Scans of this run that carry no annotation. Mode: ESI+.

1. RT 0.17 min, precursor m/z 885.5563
Product m/z,Abundance
505.3342,0.231
602.7954,0.090
631.2994,0.130
657.3503,1.000
728.8179,0.201
830.6695,0.332
841.0037,0.166
856.9510,0.109
867.1594,0.477

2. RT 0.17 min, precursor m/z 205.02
Product m/z,Abundance
93.9752,0.073
99.0601,0.055
119.0145,0.076
120.9703,0.104
139.0779,0.089
143.0499,0.064
144.9464,0.091
149.0305,0.120
159.0139,0.502
161.0463,0.080
162.0534,0.174
163.1710,0.114
164.0023,0.493
176.8964,0.151
183.9533,0.296
187.0597,1.000
188.2125,0.090
193.0552,0.053

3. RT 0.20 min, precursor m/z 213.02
Product m/z,Abundance
123.9846,0.045
128.9100,0.117
150.9463,0.079
153.2023,0.064
153.8694,0.059
162.8733,0.043
165.0818,0.059
166.9156,1.000
168.0826,0.069
169.9863,0.057
171.0960,0.092
171.8198,0.732
176.9615,0.063
185.0016,0.261
186.0331,0.073
194.1665,0.077
195.0361,0.786
196.1597,0.048

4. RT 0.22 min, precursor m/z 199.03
Product m/z,Abundance
68.9082,0.136
71.9086,0.070
80.9260,0.188
82.9003,0.300
84.1009,0.061
93.0023,0.142
94.9461,0.233
96.9450,0.334
100.0527,0.162
106.9572,0.171
111.0754,0.180
114.0897,0.098
121.0320,0.183
124.9513,0.084
128.0604,0.090
157.9206,1.000
163.1634,0.111
181.1528,0.158

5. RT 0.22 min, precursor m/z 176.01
Product m/z,Abundance
88.9791,0.072
130.0356,0.138
130.9652,0.064
133.9092,0.112
134.9471,0.209
148.1181,0.043
154.9915,0.214
157.9467,1.000
159.0099,0.051
163.9611,0.146

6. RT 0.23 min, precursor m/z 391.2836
Product m/z,Abundance
148.9145,1.000
149.9457,0.506
167.0954,0.192
168.0752,0.124
279.9984,0.286
354.0085,0.045

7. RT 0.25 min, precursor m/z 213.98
Product m/z,Abundance
157.9877,0.233
167.9769,0.068
172.8869,1.000
186.1630,0.092
196.0483,0.225
202.1785,0.043

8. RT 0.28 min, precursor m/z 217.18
Product m/z,Abundance
73.0261,0.310
108.9252,0.066
111.0839,0.388
126.9987,0.397
145.0437,0.159
154.9880,0.486
157.0139,0.192
159.1261,0.131
170.8958,1.000
172.9661,0.708
174.0079,0.108
174.8098,0.227
175.9936,0.566
184.8775,0.242
190.0340,0.128
196.2406,0.328
199.0605,0.858
200.1472,0.095

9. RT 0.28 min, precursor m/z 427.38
Product m/z,Abundance
129.0894,0.302
268.9781,1.000
287.0535,0.401

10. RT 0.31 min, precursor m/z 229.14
Product m/z,Abundance
128.9387,0.244
140.9936,0.049
146.8840,0.300
155.0844,0.056
183.1465,0.096
186.9913,0.146
187.8596,0.345
193.1890,0.117
197.1313,0.062
211.0538,1.000

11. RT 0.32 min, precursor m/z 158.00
Product m/z,Abundance
101.9230,0.117
106.8464,0.236
116.8889,1.000

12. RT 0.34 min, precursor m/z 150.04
Product m/z,Abundance
105.8947,0.240
116.0376,0.059
121.9983,0.063
131.9077,0.733
138.1841,1.000

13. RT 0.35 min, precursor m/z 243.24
Product m/z,Abundance
97.9552,0.043
147.0944,0.050
197.0758,0.127
198.1004,1.000
199.0361,0.046
200.0475,0.072
201.0860,0.112
201.9828,0.207
202.8454,0.062
215.1688,0.045
225.1175,0.197

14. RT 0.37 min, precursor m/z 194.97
Product m/z,Abundance
88.8984,0.044
133.0728,0.078
135.0808,0.112
138.0346,0.044
148.9146,0.044
152.9709,0.052
153.8343,1.000
166.1134,0.072
166.9731,0.077
177.0113,0.193

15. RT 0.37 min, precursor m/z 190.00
Product m/z,Abundance
101.0288,0.063
105.0259,0.140
116.0083,0.122
133.9915,0.088
143.1130,0.066
144.1693,0.076
145.0000,0.483
146.1875,0.212
160.0576,0.167
161.1423,0.385
162.0684,0.301
166.8633,0.137
167.9687,0.260
169.1324,0.756
171.1118,0.337
172.0811,1.000
172.9919,0.543
181.0332,0.099

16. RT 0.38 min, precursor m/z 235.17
Product m/z,Abundance
123.0885,0.063
179.1128,1.000
189.0583,0.104
192.8991,0.149
193.8482,0.479
206.9536,0.109
217.1134,0.225

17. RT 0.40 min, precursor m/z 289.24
Product m/z,Abundance
127.0833,0.109
137.0776,0.056
201.0959,0.100
215.1687,0.070
215.8661,0.095
229.0620,0.134
231.0797,0.076
242.8063,0.336
247.8179,1.000
268.9966,0.105
270.9831,0.186
272.2528,0.129

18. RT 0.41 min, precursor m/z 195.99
Product m/z,Abundance
88.8983,0.074
93.0156,0.046
95.0100,0.052
132.9937,0.111
135.0704,0.044
137.1131,0.072
138.1059,0.063
149.8260,0.097
152.9552,0.065
153.9281,0.071
154.8391,1.000
160.9861,0.075
175.1231,0.075
177.0040,0.059
177.9622,0.126
178.9514,0.127
187.2381,0.055

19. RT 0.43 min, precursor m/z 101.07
Product m/z,Abundance
58.8890,0.583
72.0703,0.164
72.9560,0.227
73.9248,0.433
79.9382,0.199
82.9956,1.000
83.9087,0.222
86.0323,0.048

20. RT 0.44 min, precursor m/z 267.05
Product m/z,Abundance
92.8976,0.055
137.0773,0.127
148.9508,0.055
185.2060,0.305
191.1183,0.085
208.9729,0.069
211.0726,0.544
215.0813,0.051
220.9723,0.432
224.8796,0.210
225.8431,1.000
238.1367,0.077
239.2249,0.097
249.1037,0.867

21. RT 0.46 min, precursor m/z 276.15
Product m/z,Abundance
158.0749,0.068
178.0836,0.050
194.1095,0.058
209.9529,0.151
216.0348,0.059
230.8646,0.074
232.2009,0.089
234.1125,0.052
234.8536,1.000
240.2222,0.112
245.0257,0.044
249.1367,0.045
258.2784,0.247
259.0306,0.102

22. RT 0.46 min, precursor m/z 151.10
Product m/z,Abundance
88.9175,0.950
95.0639,0.184
106.9211,0.287
108.9884,0.290
109.9125,0.945
123.0687,0.288
128.0057,0.074
130.1526,1.000
132.9883,0.772
137.8883,0.090

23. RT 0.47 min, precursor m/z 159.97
Product m/z,Abundance
58.0700,0.070
97.9339,0.226
99.9575,0.153
100.9247,0.051
101.9885,0.131
102.8974,0.075
114.0111,0.152
115.0088,0.177
115.9538,0.244
117.0123,0.066
119.0226,0.183
125.0371,0.040
131.8848,0.085
141.8530,1.000
143.0403,0.165

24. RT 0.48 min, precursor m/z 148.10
Product m/z,Abundance
87.8770,0.127
102.0481,0.458
105.1287,0.091
126.9981,0.060
129.9490,1.000
136.0634,0.061

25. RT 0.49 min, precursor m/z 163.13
Product m/z,Abundance
88.9684,0.246
90.9682,0.402
104.9515,0.063
106.8963,0.678
117.1134,0.209
117.8987,0.057
119.1551,0.042
119.9997,0.156
120.8882,1.000
121.9328,0.662
135.0656,0.083
136.1003,0.069
139.0471,0.096
140.0298,0.074
144.8859,0.517

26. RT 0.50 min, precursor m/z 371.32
Product m/z,Abundance
111.0602,0.151
128.8400,0.345
146.9113,0.448
241.0475,0.140
250.9964,0.147
258.9411,1.000
325.0372,0.102
328.6867,0.064
329.8796,0.095
335.1432,0.059
348.0570,0.057
353.2210,0.057

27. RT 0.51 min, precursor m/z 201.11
Product m/z,Abundance
94.9891,0.053
109.0152,0.044
110.9812,0.108
114.0352,0.059
128.9284,0.540
141.1290,0.049
155.0944,0.102
156.1194,0.098
158.9230,0.238
159.8808,0.741
168.8560,0.059
177.9227,0.054
182.9419,1.000
184.8629,0.058

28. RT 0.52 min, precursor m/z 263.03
Product m/z,Abundance
185.1402,0.059
203.2026,0.070
217.0340,1.000
221.0241,0.095
221.9417,0.070
234.1549,0.072
234.9149,0.112
245.0646,0.174

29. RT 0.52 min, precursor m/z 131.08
Product m/z,Abundance
73.8994,0.094
84.9285,0.769
85.9548,0.127
86.8802,0.278
87.9382,0.114
89.9294,1.000
101.0748,0.114
109.8907,0.163
112.9085,0.808
113.9304,0.700
118.9210,0.096

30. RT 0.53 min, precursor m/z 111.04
Product m/z,Abundance
67.9822,0.063
68.9935,0.439
69.9783,0.202
79.8741,0.059
82.9459,1.000
93.0303,0.129
94.0465,0.239
99.9060,0.168

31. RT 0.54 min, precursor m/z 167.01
Product m/z,Abundance
110.9997,0.210
125.8854,1.000
140.0340,0.041
149.0112,0.106

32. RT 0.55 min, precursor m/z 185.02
Product m/z,Abundance
141.0795,0.424
142.9491,0.078
143.8888,1.000
148.9030,0.042
153.0285,0.043
157.0180,0.067
163.9875,0.047
167.0228,0.602
168.0180,0.047

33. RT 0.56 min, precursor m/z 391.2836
Product m/z,Abundance
149.0937,1.000
150.1195,0.942
151.0757,0.053
166.8044,0.079
167.9811,0.245
168.9066,0.179
193.1546,0.075
205.1669,0.089
217.2108,0.069
262.7953,0.067
265.0679,0.173
279.9746,0.104
321.8924,0.107
357.8841,0.057
375.1387,0.115

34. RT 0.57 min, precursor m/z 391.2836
Product m/z,Abundance
148.9881,1.000
149.9441,0.518
166.9772,0.159
167.9247,0.086
261.0848,0.050
278.9751,0.202
279.9449,0.365

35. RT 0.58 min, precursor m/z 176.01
Product m/z,Abundance
95.0139,0.048
115.1275,0.046
130.0279,0.146
131.0734,0.066
133.9719,0.081
134.9628,0.283
145.0314,0.075
147.0542,0.040
148.0207,0.075
148.9016,0.057
155.8457,0.040
157.0252,0.077
157.9560,1.000
159.1181,0.058
164.0845,0.116

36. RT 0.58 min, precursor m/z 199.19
Product m/z,Abundance
69.0155,0.051
82.9343,0.057
83.9219,0.055
96.0117,0.042
96.9887,0.085
107.9498,0.049
111.0179,0.113
122.0917,0.068
156.9892,0.043
157.8859,1.000
163.1935,0.113
180.9712,0.305
182.1592,0.043

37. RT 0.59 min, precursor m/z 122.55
Product m/z,Abundance
64.8988,0.181
79.0744,0.098
93.8594,0.111
95.0126,0.456
103.9488,1.000
104.9899,0.234

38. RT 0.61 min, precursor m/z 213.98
Product m/z,Abundance
87.9401,0.246
93.8835,0.259
94.9955,0.157
118.9838,0.197
131.0170,0.068
140.9993,0.078
158.0063,0.580
161.1730,0.128
168.0723,0.130
171.0852,0.096
171.8907,0.064
172.8012,1.000
178.0341,0.125
185.1213,0.084
186.0940,0.080
195.0524,0.207
196.0957,0.687
197.0404,0.312

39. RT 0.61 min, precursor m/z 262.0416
Product m/z,Abundance
178.9739,0.213
185.0598,0.102
190.9997,0.189
198.2274,0.105
204.1660,0.229
206.2188,0.177
210.1376,0.131
216.1159,0.074
218.2520,0.109
220.2235,0.331
220.9046,1.000
225.7595,0.077
233.9609,0.196
239.2973,0.150
243.1285,0.137
244.1353,0.297
245.1105,0.240
246.9812,0.078

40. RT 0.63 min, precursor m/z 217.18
Product m/z,Abundance
72.9809,0.202
80.8879,0.071
110.9879,0.114
123.0555,0.087
127.0301,0.165
128.9852,0.084
143.0683,0.237
145.0505,0.350
155.0844,0.326
170.9117,0.287
173.0624,0.518
175.0648,0.124
175.8002,0.261
185.0459,0.175
189.2381,0.068
199.0460,1.000
203.1382,0.086
213.9178,0.119

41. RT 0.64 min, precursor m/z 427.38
Product m/z,Abundance
128.9099,0.241
269.0147,1.000
287.1381,0.367
386.7800,0.042
409.4682,0.051

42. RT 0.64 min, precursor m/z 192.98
Product m/z,Abundance
118.9355,0.041
151.9098,1.000
174.1215,0.135
175.0943,0.108

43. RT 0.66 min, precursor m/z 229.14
Product m/z,Abundance
128.8845,0.182
141.1801,0.080
146.8495,0.243
151.0097,0.048
183.0414,0.156
186.9392,0.074
187.8548,0.144
211.0414,1.000

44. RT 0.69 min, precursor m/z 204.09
Product m/z,Abundance
112.9846,0.080
138.8730,0.073
143.1331,0.239
145.0762,0.077
156.8297,0.122
157.9303,0.487
159.0583,0.110
161.1148,0.168
162.0261,0.377
162.9820,0.463
167.9333,0.144
176.1373,0.113
179.9546,0.072
183.0265,0.322
186.0744,1.000
187.0274,0.442
189.1176,0.160
194.8143,0.060

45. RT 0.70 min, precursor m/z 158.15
Product m/z,Abundance
101.9244,0.620
106.8595,1.000
111.9421,0.057
113.8770,0.050
115.9285,0.112
130.1532,0.057
139.9537,0.362
140.9074,0.067
146.0216,0.046

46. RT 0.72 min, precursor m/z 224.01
Product m/z,Abundance
93.0590,0.048
121.0961,0.064
164.8259,0.170
177.0742,0.375
178.0378,0.346
182.8801,1.000
196.8604,0.061
200.8622,0.044
205.0904,0.091
206.0130,0.078
208.1690,0.125

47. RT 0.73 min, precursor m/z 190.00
Product m/z,Abundance
129.0810,0.059
129.9443,0.065
132.9296,0.057
145.0247,0.170
148.0210,0.049
148.8703,1.000
162.1032,0.120
170.9539,0.077
171.9623,0.242
173.0239,0.198
173.9088,0.063

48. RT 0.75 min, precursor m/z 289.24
Product m/z,Abundance
121.9044,0.094
145.0688,0.271
176.8428,0.132
201.1427,0.096
217.9529,0.097
220.9883,0.237
226.8916,0.100
228.8173,0.108
232.9500,0.311
246.7330,0.089
247.7880,1.000
248.9279,0.130
251.0311,0.174
252.9609,0.134
261.9098,0.107
264.9762,0.265
271.0930,0.968
272.3042,0.297

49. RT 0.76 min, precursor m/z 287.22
Product m/z,Abundance
147.1138,0.081
175.0642,0.054
187.0407,0.085
199.2206,0.128
219.0156,0.122
225.0272,0.128
228.0597,0.083
241.2955,0.340
243.0763,0.042
244.8743,0.067
245.9046,1.000
253.1818,0.071
269.0542,0.752

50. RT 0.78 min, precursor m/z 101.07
Product m/z,Abundance
58.9117,0.529
72.9328,0.262
73.9922,0.243
82.9659,1.000
88.9219,0.261

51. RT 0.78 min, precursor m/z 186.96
Product m/z,Abundance
96.8959,0.150
130.1688,0.082
137.0013,0.067
140.0755,0.067
141.1100,0.052
142.9641,0.388
144.9929,0.078
145.8502,1.000
155.0890,0.078
159.1865,0.095
164.0048,0.064
168.1610,0.048
168.9699,0.506
186.9563,0.134

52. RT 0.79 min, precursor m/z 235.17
Product m/z,Abundance
179.0712,1.000
192.9436,0.163
193.8607,0.450
211.8391,0.043
217.0592,0.133
217.9257,0.040

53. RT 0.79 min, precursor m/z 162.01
Product m/z,Abundance
118.8915,0.373
119.8941,1.000
134.0229,0.056
138.0660,0.067
144.0407,0.079
145.0891,0.057

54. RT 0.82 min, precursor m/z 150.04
Product m/z,Abundance
87.9032,0.059
103.9527,0.044
105.9068,0.317
109.9389,0.056
123.1177,0.060
131.9339,1.000
132.9429,0.072

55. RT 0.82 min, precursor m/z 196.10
Product m/z,Abundance
134.9567,0.071
149.9275,0.126
154.0641,0.061
154.8475,1.000
160.9459,0.211
167.1662,0.054
168.0213,0.044
177.9639,0.145

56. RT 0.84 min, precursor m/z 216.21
Product m/z,Abundance
80.9884,0.046
144.9728,0.073
159.8156,0.104
171.0663,0.361
174.8035,1.000
180.8671,0.193
189.0646,0.083
192.7955,0.064
197.9574,0.610
199.0867,0.419

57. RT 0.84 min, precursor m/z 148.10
Product m/z,Abundance
74.0659,0.080
85.9298,0.093
88.1099,0.079
101.9403,0.080
119.8725,0.088
125.9860,0.119
126.9697,0.407
129.9385,1.000
138.9195,0.041

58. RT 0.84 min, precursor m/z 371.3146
Product m/z,Abundance
111.0378,0.123
129.0658,0.533
147.0291,0.714
240.8852,0.405
257.1166,0.040
258.9500,1.000
324.9673,0.103
329.0374,0.088
330.0062,0.056
333.1165,0.067
353.3860,0.050

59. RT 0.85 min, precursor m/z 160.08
Product m/z,Abundance
72.0395,0.047
75.0295,0.047
98.0477,0.403
101.0206,0.097
109.0563,0.051
113.9586,0.138
114.9489,0.153
116.0121,0.222
117.9814,0.202
118.9727,0.144
126.0530,0.089
141.9972,1.000
143.0763,0.277

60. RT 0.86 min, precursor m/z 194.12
Product m/z,Abundance
57.9654,0.044
135.0137,0.232
151.8251,0.097
152.8718,1.000
166.1118,0.126
170.8266,0.056
176.0275,0.051
177.1635,0.072

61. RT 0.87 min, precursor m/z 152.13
Product m/z,Abundance
88.9009,0.056
90.0627,0.050
95.9650,0.094
106.9347,0.208
107.9073,0.387
108.8838,0.085
110.0263,0.170
110.9252,0.952
122.8676,0.044
123.9438,0.400
124.9513,0.185
130.9272,0.168
131.9862,0.073
134.0254,0.504
134.9464,1.000

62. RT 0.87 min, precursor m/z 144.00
Product m/z,Abundance
58.9213,0.157
75.0624,0.042
82.9103,0.053
84.9761,0.148
88.0195,0.351
97.1153,0.042
98.0417,0.137
99.9515,0.218
101.9657,0.174
102.8979,0.077
108.9275,0.098
116.0712,0.134
117.0228,0.043
125.8456,1.000
126.9614,0.560
132.0812,0.045

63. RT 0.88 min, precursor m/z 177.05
Product m/z,Abundance
131.0704,0.086
135.9517,0.065
148.9412,1.000
159.0429,0.128
168.0740,0.136

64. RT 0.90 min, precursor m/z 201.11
Product m/z,Abundance
95.1022,0.068
108.9324,0.043
110.9594,0.112
113.0588,0.058
113.9268,0.126
128.8783,0.767
146.8726,0.129
154.9830,0.189
155.9332,0.129
158.9195,0.193
159.9954,0.633
164.8005,0.051
169.1503,0.070
180.1737,0.046
182.9738,1.000
184.1818,0.050

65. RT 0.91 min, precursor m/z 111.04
Product m/z,Abundance
69.0443,0.659
83.0025,0.721
83.9777,1.000
92.9946,0.140
93.9018,0.467
99.8568,0.093

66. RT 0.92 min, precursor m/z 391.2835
Product m/z,Abundance
148.9668,1.000
149.9755,0.600
167.0105,0.233
167.9879,0.060
261.2049,0.095
278.9403,0.237
279.9064,0.279

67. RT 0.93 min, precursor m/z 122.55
Product m/z,Abundance
78.9786,0.209
80.9933,0.364
93.9715,0.048
94.9777,0.167
95.9760,0.045
101.9532,0.304
103.9244,1.000
106.0066,0.130

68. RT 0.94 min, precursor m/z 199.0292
Product m/z,Abundance
71.9384,0.158
78.9440,0.196
80.9386,0.455
82.9262,0.980
85.9444,0.163
93.0357,0.302
94.9497,0.421
96.9386,0.907
99.9602,0.311
106.9880,0.495
111.0161,0.451
113.9811,0.232
120.9445,0.473
124.9711,0.258
127.9939,0.270
157.8599,1.000
163.1332,0.241
180.9847,0.415

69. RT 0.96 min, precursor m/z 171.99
Product m/z,Abundance
71.8947,0.168
88.9080,1.000
89.8662,0.156
116.0180,0.093
125.8705,0.536
130.0199,0.075
130.8296,0.082
153.9982,0.125
155.0619,0.118

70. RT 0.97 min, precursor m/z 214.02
Product m/z,Abundance
88.0698,0.048
126.9952,0.065
130.9454,0.071
135.0510,0.061
140.9937,0.087
158.0176,0.622
167.8130,0.161
171.0586,0.067
172.8837,1.000
176.7981,0.061
181.9630,0.040
185.9467,0.139
192.9070,0.080
194.9131,0.175
196.1967,0.414
197.2077,0.077
199.0292,0.055

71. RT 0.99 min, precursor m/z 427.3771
Product m/z,Abundance
128.9652,0.224
147.1379,0.045
269.0019,1.000
287.0259,0.442
301.2610,0.041
315.1665,0.046
385.7411,0.050
386.4290,0.053
408.6935,0.119

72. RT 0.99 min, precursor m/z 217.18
Product m/z,Abundance
98.9967,0.118
102.9074,0.054
111.0201,0.343
126.9642,0.504
128.9539,0.091
142.9818,0.075
144.8553,0.184
148.9035,0.112
155.0617,0.773
157.0168,0.085
172.9814,0.725
174.8641,0.219
175.9692,0.517
180.8214,0.053
185.0507,0.210
198.9503,1.000
200.0191,0.091
203.0043,0.094

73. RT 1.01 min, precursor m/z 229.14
Product m/z,Abundance
82.9541,0.051
128.9592,0.229
146.9574,0.320
151.0381,0.064
187.9027,0.100
193.1191,0.098
210.9867,1.000

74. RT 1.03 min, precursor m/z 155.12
Product m/z,Abundance
72.9783,0.201
92.9524,0.101
94.9312,0.092
99.0538,0.095
109.1028,0.779
109.9825,0.053
110.9964,0.195
112.0372,0.047
113.0295,0.120
113.8545,1.000
127.0679,0.244
128.1378,0.047
137.0125,0.951
142.9050,0.130

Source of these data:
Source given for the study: sea water
Acquired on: TSQ Vantage (Thermo Scientific)
Material: surface seawater
Setting: coastal bay, surface water
Method: reverse phase LC, TSQ Vantage SRM, ESI
Study: MetaboLights MTBLS293 - GNPS Metabolites from surface seawater collected in Narragansett Bay
